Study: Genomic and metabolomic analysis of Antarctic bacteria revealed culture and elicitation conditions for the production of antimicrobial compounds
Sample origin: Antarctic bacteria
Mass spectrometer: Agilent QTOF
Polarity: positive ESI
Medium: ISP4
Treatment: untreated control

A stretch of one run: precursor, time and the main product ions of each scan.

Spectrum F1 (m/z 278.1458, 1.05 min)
58.0672 | 2
93.1060 | 5
126.0866 | 4
136.1107 | 5
191.1132 | 2
192.1144 | 4
193.1058 | 6
193.1337 | 6
203.0197 | 4
205.0462 | 3
223.1219 | 2
251.1405 | 10
263.1528 | 4
278.1475 | 100

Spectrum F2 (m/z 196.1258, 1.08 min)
53.0285 | 3
56.0391 | 5
58.0325 | 7
58.0540 | 49
59.0572 | 6
84.0314 | 100
85.0350 | 17
86.0442 | 5
98.0809 | 3
134.0446 | 4
140.1048 | 6
168.0979 | 41
169.1108 | 4
181.0626 | 10

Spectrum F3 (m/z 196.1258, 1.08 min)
56.0026 | 51
56.0385 | 94
58.0529 | 100
69.0219 | 5
81.0423 | 7
83.0600 | 6
84.0320 | 42
84.0472 | 9
97.0335 | 6
98.0820 | 6
127.0362 | 6
128.0300 | 5
134.0858 | 5
154.0519 | 17

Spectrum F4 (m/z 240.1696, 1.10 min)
58.0548 | 35
68.0385 | 34
71.0228 | 13
73.0147 | 25
84.0301 | 20
85.0607 | 36
99.0328 | 11
126.0811 | 32
156.0835 | 11
168.1195 | 22
181.0718 | 13
196.1179 | 100
197.1211 | 17
212.1300 | 15

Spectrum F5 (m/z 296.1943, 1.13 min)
58.0573 | 22
69.0241 | 24
70.0533 | 8
84.0743 | 13
98.0858 | 15
153.0933 | 13
184.1262 | 16
185.1183 | 8
210.1458 | 39
238.1433 | 100
239.1484 | 13
251.0950 | 16
268.1852 | 10
270.1198 | 9

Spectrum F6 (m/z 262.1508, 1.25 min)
50.0039 | 2
86.0620 | 10
128.1102 | 2
131.0718 | 3
152.1406 | 2
153.1249 | 6
164.1218 | 3
177.1125 | 13
187.9076 | 2
208.0977 | 4
235.1425 | 28
236.1557 | 4
237.1434 | 3
262.1537 | 100

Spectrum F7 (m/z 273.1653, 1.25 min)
58.0664 | 11
82.0678 | 5
105.0320 | 3
110.0728 | 2
126.0927 | 11
134.8643 | 2
153.1025 | 3
176.1132 | 3
191.0877 | 3
194.1440 | 2
204.1117 | 3
219.1198 | 2
230.0910 | 4
273.1689 | 100

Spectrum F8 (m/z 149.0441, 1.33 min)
57.0354 | 8
95.0776 | 7
108.0556 | 4
109.1003 | 17
110.0195 | 4
110.0932 | 16
111.0847 | 11
123.1026 | 10
133.0166 | 72
134.0118 | 29
135.0052 | 6
137.0697 | 26
149.0442 | 100

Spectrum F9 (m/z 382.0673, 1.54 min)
59.0475 | 3
76.1033 | 6
117.0893 | 4
175.1310 | 3
192.1140 | 4
215.1263 | 5
233.1691 | 3
268.1566 | 2
279.1787 | 3
356.1715 | 5
366.2400 | 3
367.2694 | 10
368.2676 | 7
382.0702 | 100

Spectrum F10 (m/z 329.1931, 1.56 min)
216.1628 | 2
274.2041 | 2
302.1774 | 4
303.1733 | 1
315.0924 | 1
329.1944 | 100

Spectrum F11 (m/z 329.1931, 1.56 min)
58.0626 | 23
154.1166 | 4
159.0880 | 20
174.9502 | 5
195.1536 | 3
223.1408 | 7
245.1210 | 14
275.1718 | 4
302.1443 | 3
302.1837 | 63
303.1819 | 11
304.1915 | 5
305.1538 | 3
329.1949 | 100

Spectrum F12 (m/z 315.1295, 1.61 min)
58.0645 | 3
81.0366 | 3
135.0549 | 14
161.9782 | 2
176.0814 | 3
193.1006 | 6
194.0363 | 3
220.7841 | 5
228.1238 | 3
275.0649 | 4
276.1732 | 3
279.1290 | 2
299.0930 | 3
315.1313 | 100

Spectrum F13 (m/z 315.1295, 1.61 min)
87.0430 | 6
114.0962 | 6
135.0533 | 100
136.0573 | 6
162.0183 | 9
174.9504 | 7
193.0950 | 37
244.0462 | 6
279.1325 | 9
290.1814 | 6
291.2002 | 10
300.0402 | 6
300.1625 | 7
315.1337 | 12

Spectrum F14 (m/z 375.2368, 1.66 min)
57.0693 | 11
58.0839 | 100
59.0848 | 21
70.0867 | 12
84.0666 | 13
86.0800 | 70
109.1248 | 12
148.1073 | 12
150.1506 | 18
152.1674 | 10
174.9696 | 15
236.1819 | 11
263.2019 | 82
264.2026 | 20

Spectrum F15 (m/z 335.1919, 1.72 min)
58.0703 | 100
81.0379 | 54
107.0948 | 25
123.1166 | 25
183.1183 | 88
210.1288 | 35
222.0870 | 31
222.1628 | 32
223.1824 | 26
242.1086 | 35
249.0582 | 24
251.1823 | 71
281.1221 | 29
311.1930 | 77

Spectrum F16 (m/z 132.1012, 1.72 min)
58.0663 | 100
59.0744 | 84
60.0772 | 7
62.9313 | 4
73.0298 | 30
77.0425 | 6
79.0536 | 22
80.0242 | 8
91.0550 | 15
104.1086 | 4
105.0707 | 9
107.0359 | 3
107.0566 | 15
132.1045 | 82

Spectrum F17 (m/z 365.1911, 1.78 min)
58.0651 | 1
122.0668 | 2
183.1060 | 1
206.1471 | 1
212.1810 | 1
214.1033 | 1
281.1472 | 2
284.1640 | 1
300.2289 | 1
307.1699 | 1
329.2075 | 1
338.2056 | 2
347.2289 | 1
365.1936 | 100

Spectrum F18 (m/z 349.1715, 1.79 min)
81.0327 | 20
129.0673 | 14
139.0740 | 33
153.1026 | 14
164.1157 | 20
175.0870 | 15
177.1113 | 32
196.9797 | 17
197.0791 | 100
198.0790 | 38
257.0643 | 13
322.0532 | 16
331.2012 | 19
349.1740 | 47

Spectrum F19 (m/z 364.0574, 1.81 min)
50.0025 | 5
58.0640 | 3
71.0477 | 2
80.0471 | 9
81.0315 | 7
193.9551 | 2
195.9518 | 3
337.0493 | 100
337.1075 | 2
338.0499 | 13
339.0472 | 73
340.0453 | 10
341.0414 | 4
364.0598 | 79

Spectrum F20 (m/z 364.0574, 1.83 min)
99.0783 | 1
172.9560 | 1
195.1129 | 1
235.0043 | 1
254.0082 | 1
281.9999 | 1
293.8565 | 1
337.0476 | 4
337.1310 | 1
338.0432 | 1
339.0462 | 2
364.0616 | 100

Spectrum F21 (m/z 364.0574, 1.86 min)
55.0574 | 27
58.0638 | 100
68.0470 | 32
81.0273 | 47
107.0477 | 36
141.0128 | 26
161.0984 | 28
167.0235 | 39
172.9539 | 41
174.9498 | 31
217.0287 | 29
237.1297 | 23
239.0740 | 51
347.1895 | 25

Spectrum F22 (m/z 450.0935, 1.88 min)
165.0997 | 3
192.1093 | 24
432.9100 | 1
450.0972 | 100

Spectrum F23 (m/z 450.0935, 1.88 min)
50.0017 | 4
58.0642 | 15
80.0434 | 3
107.0815 | 5
143.1170 | 3
165.0995 | 100
166.1011 | 12
172.9584 | 3
192.1089 | 42
232.9911 | 3
279.9905 | 12
280.9958 | 4
281.9827 | 12
283.9847 | 4

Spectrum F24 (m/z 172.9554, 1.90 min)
87.0569 | 2
87.0684 | 1
108.9805 | 2
127.9967 | 1
144.9562 | 19
145.9630 | 5
146.9545 | 16
146.9942 | 1
172.9528 | 100

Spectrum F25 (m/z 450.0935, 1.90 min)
63.9433 | 3
174.9490 | 5
192.1076 | 18
192.1201 | 19
193.1190 | 5
207.0587 | 6
224.0851 | 15
241.0410 | 6
324.1543 | 3
422.0989 | 24
424.0862 | 7
424.1167 | 4
425.0650 | 2
450.0941 | 100

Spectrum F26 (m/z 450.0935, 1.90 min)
58.0669 | 10
95.0509 | 24
130.9516 | 13
140.1005 | 42
151.0791 | 9
154.0725 | 17
165.0968 | 76
166.0977 | 10
172.9492 | 100
174.9488 | 38
185.1241 | 13
219.1544 | 15
279.9801 | 12
311.0772 | 14

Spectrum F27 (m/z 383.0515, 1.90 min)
58.0629 | 15
105.0677 | 56
135.0509 | 42
175.0796 | 11
195.1396 | 27
272.0241 | 12
298.9233 | 11
301.0894 | 10
313.0495 | 11
332.2381 | 9
357.0850 | 14
358.2476 | 13
367.2051 | 32
383.0503 | 100

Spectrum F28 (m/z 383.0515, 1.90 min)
81.0276 | 28
105.0659 | 13
110.0928 | 14
135.0509 | 100
135.1149 | 17
153.1221 | 12
174.9478 | 26
193.0906 | 73
197.1082 | 15
233.0871 | 18
318.1814 | 13
358.2353 | 22
359.2376 | 15
383.0529 | 46

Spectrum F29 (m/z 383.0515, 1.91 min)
57.0670 | 31
58.0592 | 61
69.0302 | 63
77.0363 | 57
81.0675 | 79
107.0433 | 28
115.0818 | 36
135.0475 | 67
151.0831 | 34
172.0713 | 30
174.9505 | 52
176.9466 | 29
191.1198 | 58
196.1303 | 100

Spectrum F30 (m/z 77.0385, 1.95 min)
51.0222 | 100
77.0393 | 77
